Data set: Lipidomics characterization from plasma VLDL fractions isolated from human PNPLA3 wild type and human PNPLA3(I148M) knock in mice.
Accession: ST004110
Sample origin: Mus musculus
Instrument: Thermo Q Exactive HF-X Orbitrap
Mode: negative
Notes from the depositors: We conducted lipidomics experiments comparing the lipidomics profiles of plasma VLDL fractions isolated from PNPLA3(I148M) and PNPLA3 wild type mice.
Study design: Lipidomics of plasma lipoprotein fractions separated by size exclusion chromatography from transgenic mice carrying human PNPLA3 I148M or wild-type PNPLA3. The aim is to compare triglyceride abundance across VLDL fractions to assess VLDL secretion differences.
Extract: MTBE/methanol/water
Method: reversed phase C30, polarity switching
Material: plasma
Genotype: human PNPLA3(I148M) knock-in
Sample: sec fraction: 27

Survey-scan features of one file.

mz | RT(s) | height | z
248.9494 | 11 | 1.4e5 | -
225.8971 | 11 | 2.7e5 | -
215.8682 | 11 | 1.9e5 | -
303.9138 | 11 | 1.4e5 | -
236.9298 | 11 | 1.3e5 | -
390.8725 | 11 | 7.7e4 | -
224.8034 | 13 | 7.7e4 | -
249.0059 | 15 | 1.8e5 | -
225.8971 | 20 | 1.5e5 | -
446.9063 | 21 | 8.4e4 | -
248.9048 | 23 | 2.9e5 | -
560.8763 | 35 | 3.3e5 | -
249.0420 | 35 | 3.5e5 | -
248.9494 | 35 | 1.3e5 | -
248.9378 | 35 | 8.9e4 | -
224.8969 | 39 | 1.0e5 | -
248.9049 | 41 | 3.3e5 | -
378.9329 | 43 | 9.4e4 | -
352.8539 | 44 | 2.1e5 | -
210.8838 | 44 | 1.9e5 | -
225.8971 | 44 | 1.8e5 | -
212.8816 | 44 | 1.2e5 | -
303.9139 | 44 | 8.9e4 | -
236.9295 | 44 | 8.7e4 | -
348.8578 | 44 | 7.8e4 | -
248.9364 | 45 | 1.0e5 | -
314.9093 | 46 | 2.3e5 | -
562.8746 | 46 | 1.4e5 | -
622.8612 | 53 | 7.0e4 | -
248.9494 | 56 | 1.2e5 | -
409.1083 | 58 | 9.0e4 | -
249.0491 | 59 | 3.4e5 | -
208.8365 | 59 | 3.3e5 | -
206.8398 | 59 | 3.2e5 | -
249.0022 | 59 | 1.8e5 | -
224.8933 | 59 | 1.5e5 | -
249.0414 | 60 | 2.7e5 | -
229.9203 | 60 | 2.6e5 | -
307.8981 | 60 | 1.7e5 | -
231.9174 | 60 | 1.4e5 | -
